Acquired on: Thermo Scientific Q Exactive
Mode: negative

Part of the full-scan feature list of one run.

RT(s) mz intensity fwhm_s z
448 483.319 6.0e4 29 -
448 604.331 5.7e4 24 -
448 229.956 5.4e4 34 -
448 757.501 5.4e4 19 -
448 929.005 5.0e4 24 -
448 728.006 4.9e4 23 -
448 222.010 4.1e4 19 -
449 252.973 3.7e5 31 -
449 198.954 2.9e5 36 -
449 428.319 2.6e5 29 -
449 516.658 2.5e5 27 -
449 385.482 2.3e5 30 -
449 838.671 2.2e5 30 -
449 492.486 2.1e5 31 -
449 785.002 2.1e5 33 -
449 692.670 1.8e5 29 -
449 783.005 1.8e5 30 -
449 782.340 1.4e5 19 -
449 304.978 1.4e5 29 -
449 659.997 1.3e5 29 -
449 785.667 1.2e5 20 -
449 625.993 1.1e5 31 -
449 461.657 1.1e5 19 -
449 800.008 9.9e4 30 -
449 502.318 9.7e4 30 -
449 834.011 9.1e4 33 -
449 678.330 8.8e4 27 -
449 588.660 8.6e4 27 -
449 141.973 8.5e4 33 -
449 730.668 8.2e4 30 -
449 180.946 7.5e4 34 -
449 978.680 7.4e4 13 -
449 927.674 7.0e4 30 -
449 379.490 6.5e4 23 -
449 625.327 5.4e4 9 -
449 917.509 5.1e4 20 -
449 382.984 4.5e4 16 -
449 982.010 4.4e4 9 -
449 166.983 4.1e4 14 -
451 384.483 4.2e5 30 -
451 693.335 3.0e5 30 1
451 276.479 2.9e5 27 -
451 515.326 1.9e5 26 -
451 481.988 1.5e5 16 -
451 425.657 1.4e5 24 -
451 140.922 1.3e5 27 -
451 142.918 1.3e5 27 -
451 70.927 1.3e5 27 -
451 642.329 1.3e5 30 -
451 164.035 1.2e5 10 -
451 658.665 1.2e5 33 -
451 676.999 1.2e5 29 -
451 697.996 1.1e5 27 -
451 412.982 1.1e5 29 -
451 640.331 1.1e5 23 -
451 278.476 1.1e5 30 -
451 145.070 8.7e4 29 -
451 193.893 7.5e4 30 -
451 182.002 7.0e4 37 -
451 131.035 6.6e4 48 -
451 390.987 6.2e4 13 -
451 980.010 5.8e4 33 -
451 197.884 5.1e4 27 -
451 112.914 4.6e4 29 -
452 553.325 2.2e5 20 -
452 300.984 1.9e5 30 -
452 463.655 1.7e5 14 -
452 413.980 1.5e5 30 -
452 640.998 1.4e5 29 -
452 872.674 1.3e5 29 -
452 944.011 1.3e5 33 -
452 216.981 1.2e5 9 -
452 838.504 1.2e5 27 1
452 408.655 1.2e5 29 -
452 658.000 1.1e5 31 -
452 196.973 9.9e4 30 -
452 587.329 9.3e4 31 -
452 678.996 9.3e4 26 -
452 486.495 8.3e4 31 -
452 549.996 7.6e4 26 -
452 585.997 6.0e4 14 -
452 944.677 5.8e4 30 -
452 728.670 5.5e4 20 -
452 350.994 5.1e4 29 -
452 273.484 5.1e4 24 -
452 607.659 4.6e4 20 -
452 165.078 4.6e4 7 -
453 445.321 2.7e5 30 -
453 595.497 1.6e5 37 -
453 429.651 1.4e5 23 -
453 496.327 1.4e5 29 -
453 410.652 1.3e5 26 -
453 641.663 1.1e5 31 -
453 360.977 1.0e5 30 -
453 541.495 1.0e5 29 -
453 433.492 9.7e4 30 -
453 129.940 7.8e4 29 -
453 330.980 7.6e4 29 -
453 834.676 7.2e4 30 -
453 874.672 7.1e4 21 -
453 870.677 6.0e4 30 -
453 392.984 6.0e4 24 -
453 979.344 5.1e4 19 -
453 247.981 5.0e4 27 -
453 235.005 4.9e4 137 -
453 463.487 4.5e4 9 -
455 500.321 4.1e5 30 -
455 110.917 4.0e5 30 -
455 302.981 3.7e5 30 -
455 146.967 3.6e5 30 -
455 500.987 3.2e5 29 -
455 696.664 3.1e5 30 -
455 352.989 2.9e5 30 -
455 466.983 2.5e5 31 -
455 697.330 2.4e5 29 -
455 434.491 2.4e5 30 -
455 443.990 1.8e5 29 -
455 481.322 1.8e5 26 -
455 621.999 1.7e5 30 -
455 783.671 1.6e5 30 -
455 839.337 1.5e5 30 -
455 406.991 1.5e5 29 -
455 333.477 1.4e5 30 -
455 518.655 1.3e5 27 3
455 447.318 1.3e5 27 -
455 386.480 1.2e5 19 -
455 837.506 1.2e5 21 -
455 409.320 1.1e5 29 -
455 462.323 1.1e5 26 -
455 767.335 1.1e5 14 -
455 176.952 1.1e5 37 -
455 108.029 9.5e4 37 -
455 765.338 9.2e4 27 -
455 424.991 8.3e4 14 -
455 555.321 8.1e4 21 -
455 357.481 7.6e4 29 -
455 201.967 7.5e4 30 -
455 143.970 7.2e4 34 -
455 254.970 7.0e4 33 -
455 198.970 5.5e4 30 -
455 224.007 4.6e4 16 -
455 112.999 4.5e4 34 -
456 838.005 4.1e5 31 -
456 695.998 3.9e5 29 -
456 437.486 3.9e5 30 -
456 436.488 3.9e5 30 -
456 491.488 3.6e5 30 -
456 836.008 3.1e5 30 1
456 445.987 3.1e5 27 -
456 426.988 2.8e5 29 -
456 516.990 2.4e5 30 3
456 551.993 2.3e5 29 -
456 836.674 2.2e5 30 3
456 158.082 2.1e5 13 -
456 513.995 2.0e5 30 -
456 551.327 2.0e5 26 1
456 428.985 1.9e5 30 -
456 274.482 1.7e5 30 -
456 405.992 1.5e5 29 -
456 784.337 1.5e5 30 -
456 307.974 1.4e5 33 -
456 159.085 1.4e5 34 -
456 730.002 1.3e5 21 -
456 802.004 1.3e5 20 -
456 550.661 1.2e5 29 -
456 642.995 1.1e5 29 -
456 464.320 1.0e5 26 -
456 606.327 1.0e5 26 -
456 328.983 9.6e4 29 -
456 803.335 9.4e4 17 -
456 698.661 8.7e4 30 -
456 928.339 8.7e4 23 -
456 675.668 8.1e4 30 -
456 599.491 8.0e4 33 -
456 356.483 8.0e4 36 -
456 447.984 7.9e4 21 -
456 567.997 7.9e4 26 -
456 604.996 7.6e4 27 -
456 222.077 7.4e4 9 -
456 841.999 7.2e4 46 -
456 840.669 6.9e4 31 3
456 804.001 6.5e4 31 -
456 468.980 6.5e4 30 -
456 430.316 6.3e4 24 -
456 943.511 6.1e4 9 -
456 704.498 6.0e4 13 -
456 233.950 5.2e4 33 -
456 387.479 4.1e4 11 -
458 435.489 3.9e5 30 -
458 622.997 1.6e5 49 -
458 553.990 1.6e5 26 -
458 329.092 1.5e5 13 -
458 946.007 1.2e5 36 -
458 835.009 1.1e5 34 -
458 927.009 8.7e4 30 -
458 643.660 8.0e4 31 -
458 661.328 8.0e4 30 -
458 440.482 5.4e4 24 -
458 572.990 5.2e4 10 -
458 349.996 5.1e4 42 -
458 948.005 4.4e4 30 -
459 258.921 2.1e5 30 -
459 144.066 1.1e5 9 -
459 208.065 7.5e4 6 -
459 626.992 7.3e4 34 -
459 139.007 6.4e4 6 -
459 257.925 5.9e4 24 -
459 232.924 5.5e4 32 -
461 205.049 3.8e5 7 -
461 77.015 2.6e5 53 -
461 124.991 7.6e4 6 -
461 200.931 6.8e4 39 -
461 264.018 5.8e4 6 -
461 198.934 4.9e4 31 -
461 208.061 4.9e4 17 -
461 169.007 4.5e4 16 -
462 312.908 1.2e5 53 -
462 252.941 1.1e5 27 -
462 88.004 1.0e5 72 -
462 237.002 6.4e4 49 -
462 314.905 5.1e4 43 -
464 146.866 8.0e4 39 -
464 108.902 7.8e4 47 -
464 286.912 7.6e4 6 -
464 365.011 7.0e4 13 -
464 131.071 5.8e4 79 -
464 174.964 4.8e4 6 -
464 76.012 4.5e4 25 -
464 132.886 4.0e4 9 -
465 218.093 4.1e5 42 1
465 130.957 1.7e5 85 -
465 220.971 1.6e5 19 -
465 130.889 1.4e5 16 -
465 128.892 1.2e5 19 -
465 86.025 1.1e5 120 -
465 144.869 8.3e4 30 -
465 158.870 7.5e4 10 -
465 162.842 6.7e4 19 -
465 145.050 5.0e4 30 -
465 110.899 4.7e4 17 -
465 132.068 4.4e4 12 -
465 74.999 4.0e4 36 -
465 160.867 4.0e4 9 -
466 173.004 4.2e5 59 -
466 87.045 3.7e5 119 -
466 204.043 3.4e5 20 -
466 96.970 3.2e5 90 -
466 276.977 2.7e5 13 -
466 116.972 2.5e5 87 -
466 166.051 1.9e5 28 -
466 323.011 1.8e5 12 -
466 96.922 1.8e5 62 -
466 144.045 1.6e5 28 -
466 111.020 1.3e5 16 -
466 236.063 8.7e4 41 -
466 89.035 8.4e4 28 -
466 118.969 8.2e4 87 -
466 275.981 7.2e4 12 -
466 94.030 6.8e4 71 -
466 132.954 6.8e4 47 -
466 222.968 6.4e4 20 -
466 325.008 6.1e4 12 -
466 321.102 5.2e4 10 -
466 222.990 4.7e4 10 -
466 277.977 4.6e4 10 -
466 322.014 4.5e4 9 -
466 263.114 4.4e4 6 -
466 217.061 3.9e4 32 -
466 273.047 3.9e4 16 -
468 220.031 4.1e5 22 -
468 128.999 3.7e5 19 -
468 138.019 3.5e5 110 -
468 330.918 3.1e5 26 1
468 287.034 2.9e5 12 -
468 121.032 2.8e5 28 -
468 207.047 2.8e5 55 -
468 329.081 2.5e5 9 -
468 233.044 2.5e5 14 -
468 130.996 2.3e5 17 -
468 263.063 2.1e5 12 -
468 195.088 1.6e5 10 -
468 189.036 1.5e5 16 -
468 175.001 1.5e5 59 -
468 182.057 1.5e5 23 -
468 151.062 1.4e5 23 -
468 186.040 1.3e5 10 -
468 98.967 1.3e5 89 -
468 375.114 1.2e5 12 -
468 209.057 9.0e4 10 -
468 265.037 7.7e4 7 -
468 265.060 7.4e4 12 -
468 303.083 7.4e4 7 -
468 213.051 7.2e4 32 -
468 110.024 6.9e4 14 -
468 286.038 6.3e4 12 -
468 159.905 6.2e4 12 -
468 328.085 6.1e4 9 -
468 370.974 6.0e4 6 -
468 192.030 5.9e4 31 -
468 371.104 5.3e4 20 -
468 108.045 5.3e4 22 -
468 204.046 5.2e4 55 -
468 300.968 5.0e4 14 -
468 221.139 4.7e4 23 -
468 227.086 4.7e4 39 -
468 137.035 4.6e4 42 -
468 137.986 4.6e4 22 -
468 168.030 4.4e4 22 -
468 160.040 4.1e4 38 -
468 168.044 4.1e4 12 -
468 111.031 4.0e4 36 -
468 188.035 3.9e4 28 -
468 132.993 3.9e4 19 -
468 216.077 3.8e4 36 -
468 151.059 3.8e4 16 -
469 329.152 3.3e5 22 1
469 135.031 3.0e5 9 -
469 225.026 2.9e5 22 -
469 89.043 2.6e5 31 -
469 188.023 2.3e5 16 -
469 199.170 2.1e5 158 1
469 123.048 2.0e5 62 -
469 134.036 1.5e5 57 -
469 227.023 1.2e5 17 -
469 329.922 9.4e4 23 -
469 291.013 8.1e4 10 -
469 159.025 7.6e4 74 -
469 235.042 6.7e4 14 -
469 155.027 6.5e4 93 -
469 122.024 6.3e4 67 -
469 223.038 5.8e4 17 -
469 145.040 5.3e4 54 -
469 159.066 4.2e4 61 -
469 213.017 4.2e4 19 -
469 343.116 3.9e4 10 -
469 211.084 3.9e4 23 -
471 134.047 2.0e5 61 -
471 302.066 1.7e5 9 -
471 129.092 1.6e5 134 -
471 218.934 1.5e5 17 -
471 135.048 1.0e5 20 -
471 152.035 8.1e4 118 -
471 304.063 6.9e4 7 -
471 114.019 6.5e4 123 -
471 282.109 5.6e4 7 -
471 153.059 5.5e4 23 -
471 136.892 5.3e4 41 -
471 280.987 5.1e4 19 -
471 220.929 5.0e4 20 -
471 217.030 4.9e4 26 -
471 152.046 4.6e4 19 -
471 297.014 4.6e4 26 -
471 120.045 4.4e4 23 -
471 120.987 4.2e4 32 -
472 115.076 2.8e5 220 -
472 146.024 2.6e5 116 -
472 105.038 2.4e5 64 -
472 150.886 1.4e5 41 -
472 227.201 9.7e4 155 -
472 173.093 8.3e4 9 -
472 242.078 6.6e4 28 -
472 248.973 5.8e4 117 -
472 188.954 5.4e4 20 -
472 209.069 4.9e4 9 -
472 317.058 4.8e4 19 -
474 223.028 3.3e5 22 -
474 261.067 2.0e5 26 -
474 152.883 1.4e5 45 -
474 282.984 7.0e4 26 -
474 97.965 5.9e4 36 -
474 246.913 5.6e4 25 -
474 171.830 5.5e4 31 -
474 154.880 5.2e4 29 -
474 387.096 4.7e4 9 -
474 192.036 3.9e4 23 -
475 167.836 3.6e5 29 -
475 98.024 1.3e5 121 -
475 171.832 1.2e5 28 -
475 103.022 7.1e4 58 -
475 194.045 6.9e4 17 -
475 319.055 6.0e4 20 -
475 186.957 5.8e4 20 -
475 89.015 4.1e4 22 -
477 169.833 3.2e5 28 -
477 118.030 1.0e5 116 -
477 122.061 7.5e4 12 -
477 340.943 4.3e4 25 -
477 244.916 4.0e4 32 -
478 156.018 7.6e4 28 -
478 210.842 6.3e4 51 -
478 173.829 6.1e4 26 -
478 139.984 5.7e4 7 -
478 140.963 5.1e4 26 -
478 252.045 4.9e4 29 -
478 165.050 4.6e4 57 -
479 165.019 8.4e4 94 -
479 183.069 8.2e4 58 -
479 250.047 7.4e4 28 -
479 266.804 5.2e4 48 -
479 231.062 5.0e4 13 -
